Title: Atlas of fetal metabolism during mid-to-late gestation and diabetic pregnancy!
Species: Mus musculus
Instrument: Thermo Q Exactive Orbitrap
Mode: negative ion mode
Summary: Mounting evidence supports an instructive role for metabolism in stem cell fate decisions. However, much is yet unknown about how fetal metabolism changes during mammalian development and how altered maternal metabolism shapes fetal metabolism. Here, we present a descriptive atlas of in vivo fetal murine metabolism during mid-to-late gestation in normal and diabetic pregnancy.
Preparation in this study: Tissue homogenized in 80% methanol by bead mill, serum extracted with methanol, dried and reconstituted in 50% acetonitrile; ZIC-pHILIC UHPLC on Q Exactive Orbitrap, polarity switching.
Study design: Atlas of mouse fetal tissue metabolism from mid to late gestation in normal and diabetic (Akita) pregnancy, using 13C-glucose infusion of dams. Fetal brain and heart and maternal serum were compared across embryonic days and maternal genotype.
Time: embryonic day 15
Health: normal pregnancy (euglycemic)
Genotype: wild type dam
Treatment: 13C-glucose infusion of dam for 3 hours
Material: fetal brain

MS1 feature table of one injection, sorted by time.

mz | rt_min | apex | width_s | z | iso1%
120.9709 | 20.59 | 2.0e5 | 480 | - | -
183.0294 | 20.65 | 8.3e4 | 56 | - | -
294.9109 | 20.65 | 4.1e4 | 163 | - | -
122.9662 | 20.71 | 2.2e5 | 126 | - | -
182.9968 | 20.71 | 2.5e4 | 84 | - | -
320.8905 | 20.77 | 1.4e4 | 74 | - | -
158.9427 | 20.83 | 2.0e4 | 177 | - | -
254.9303 | 20.83 | 1.8e4 | 150 | - | -
266.9287 | 20.83 | 1.8e4 | 164 | - | -
160.9635 | 20.94 | 2.3e4 | 167 | - | -
134.9842 | 21.00 | 5.9e4 | 171 | - | -
200.9564 | 21.00 | 5.3e4 | 160 | - | -
198.9485 | 21.00 | 1.8e4 | 164 | - | -
254.9185 | 21.06 | 1.7e5 | 174 | - | -
336.8672 | 21.06 | 3.4e4 | 194 | - | -
376.8597 | 21.12 | 3.4e4 | 173 | - | -
118.9502 | 21.12 | 1.6e4 | 177 | - | -
194.9634 | 21.18 | 1.5e4 | 153 | - | -
178.9744 | 21.29 | 2.4e4 | 167 | - | -
276.9256 | 21.29 | 1.8e4 | 160 | - | -
232.9363 | 21.29 | 1.4e4 | 167 | - | -
182.9382 | 21.41 | 5.4e4 | 18 | - | -
252.9433 | 21.41 | 2.4e4 | 164 | - | -
394.8588 | 21.41 | 1.4e4 | 173 | - | -
182.8980 | 21.48 | 8.9e4 | 39 | - | -
184.8941 | 21.48 | 3.0e4 | 73 | - | -
185.0250 | 21.48 | 2.3e4 | 108 | - | -
354.8778 | 21.53 | 6.4e4 | 177 | 1 | 20
234.9441 | 21.53 | 3.2e4 | 160 | - | -
184.8916 | 21.53 | 1.9e4 | 63 | - | -
288.0698 | 21.53 | 1.4e4 | 171 | - | -
332.8956 | 21.58 | 4.6e4 | 180 | - | -
315.8846 | 21.58 | 1.9e4 | 170 | - | -
296.8818 | 21.65 | 1.5e4 | 198 | - | -
292.9157 | 21.70 | 1.8e4 | 153 | - | -
133.0170 | 21.70 | 1.6e4 | 181 | - | -
158.9747 | 21.76 | 2.0e4 | 163 | - | -
255.9180 | 21.76 | 1.8e4 | 163 | - | -
306.8967 | 21.82 | 2.2e4 | 163 | - | -
182.8984 | 21.88 | 6.9e4 | 52 | - | -
